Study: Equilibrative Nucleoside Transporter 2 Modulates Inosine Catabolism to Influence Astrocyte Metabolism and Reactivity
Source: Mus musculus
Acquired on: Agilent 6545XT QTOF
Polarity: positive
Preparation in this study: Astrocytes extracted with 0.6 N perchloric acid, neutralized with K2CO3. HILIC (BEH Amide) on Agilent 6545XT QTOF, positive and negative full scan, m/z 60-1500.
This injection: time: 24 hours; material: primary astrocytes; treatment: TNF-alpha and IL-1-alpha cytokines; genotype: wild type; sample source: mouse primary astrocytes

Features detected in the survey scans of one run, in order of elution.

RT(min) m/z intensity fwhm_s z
2.20 151.086 2.8e2 7 -
2.21 107.049 1.2e3 7 -
2.21 157.043 5.6e2 6 -
2.21 156.048 4.5e2 10 -
2.21 105.071 3.2e2 8 -
2.22 216.116 1.2e3 8 -
2.22 131.049 8.9e2 6 -
2.22 243.040 5.0e2 5 -
2.22 149.059 3.9e2 3 -
2.23 151.114 3.7e2 6 -
2.23 82.997 3.3e2 5 -
2.23 283.021 3.2e2 3 -
2.24 247.074 1.4e3 7 -
2.24 135.030 1.2e3 9 -
2.24 93.070 9.0e2 34 -
2.24 297.154 5.3e2 8 -
2.24 111.044 5.0e2 43 -
2.24 226.180 3.5e2 21 -
2.24 71.086 3.5e2 8 -
2.24 132.081 1.1e3 8 -
2.24 372.007 7.2e2 4 -
2.24 303.010 6.7e2 5 -
2.24 110.035 6.5e2 10 -
2.24 235.020 5.4e2 6 -
2.24 118.065 4.5e2 6 -
2.24 170.117 4.1e2 14 -
2.24 249.060 3.8e2 4 -
2.24 392.105 3.5e2 3 -
2.24 167.089 3.4e2 6 -
2.24 378.015 2.9e2 3 -
2.25 146.060 9.0e2 7 -
2.25 253.075 9.0e2 5 -
2.25 153.059 6.4e2 10 -
2.25 144.080 5.5e2 7 -
2.25 130.086 3.9e2 21 -
2.25 199.107 3.5e2 5 -
2.26 168.065 9.6e2 5 -
2.26 205.097 7.8e2 7 -
2.26 111.080 7.1e2 19 -
2.26 181.123 3.7e2 7 -
2.26 109.039 3.7e2 5 -
2.27 227.095 4.4e2 6 -
2.28 95.060 1.1e3 6 -
2.28 240.043 7.1e2 5 -
2.28 130.065 5.7e2 7 -
2.28 326.091 5.4e2 10 -
2.28 136.075 5.2e2 9 -
2.28 257.068 4.6e2 9 -
2.28 196.053 4.3e2 3 -
2.28 125.096 3.3e2 3 -
2.28 133.085 2.7e2 4 -
2.29 129.102 5.1e2 23 -
2.29 110.060 4.6e2 5 -
2.29 156.077 4.1e2 4 -
2.29 211.134 3.8e2 3 -
2.29 96.080 1.1e3 43 -
2.29 95.086 1.0e3 21 -
2.29 202.179 7.5e2 44 -
2.29 237.195 4.1e2 38 -
2.29 170.082 3.4e2 2 -
2.30 222.113 5.6e2 22 -
2.30 94.065 5.0e2 31 -
2.31 223.977 1.1e3 27 -
2.31 242.126 8.7e2 10 -
2.31 291.070 8.7e2 12 -
2.31 355.117 8.6e2 10 -
2.31 421.328 6.7e2 19 -
2.31 251.982 5.8e2 42 -
2.31 116.071 4.7e2 27 -
2.31 74.096 4.3e2 14 -
2.31 111.055 4.2e2 22 -
2.31 112.095 4.2e2 11 -
2.31 250.987 4.1e2 20 -
2.31 180.102 4.1e2 28 -
2.31 215.138 3.3e2 4 -
2.32 253.129 5.6e2 6 -
2.32 88.039 3.3e2 8 -
2.32 89.042 3.1e2 3 -
2.33 174.038 1.1e3 9 -
2.33 124.076 8.3e2 10 -
2.33 181.124 3.7e2 7 -
2.34 162.021 5.0e2 3 -
2.34 395.089 5.0e2 10 -
2.34 413.264 4.2e2 21 -
2.34 393.286 4.0e2 31 -
2.34 173.075 3.4e2 2 -
2.34 204.116 1.1e3 3 -
2.34 118.122 5.8e2 12 -
2.34 241.024 3.7e2 3 -
2.34 90.110 2.6e2 4 -
2.35 100.040 9.4e2 5 -
2.35 101.071 6.6e2 5 -
2.35 322.022 4.5e2 3 -
2.35 449.358 3.9e2 18 -
2.35 102.091 3.5e2 12 -
2.35 126.001 3.3e2 3 -
2.35 102.056 2.8e2 6 -
2.35 129.066 2.5e2 2 -
2.36 84.974 1.4e3 5 -
2.36 170.027 1.3e3 5 -
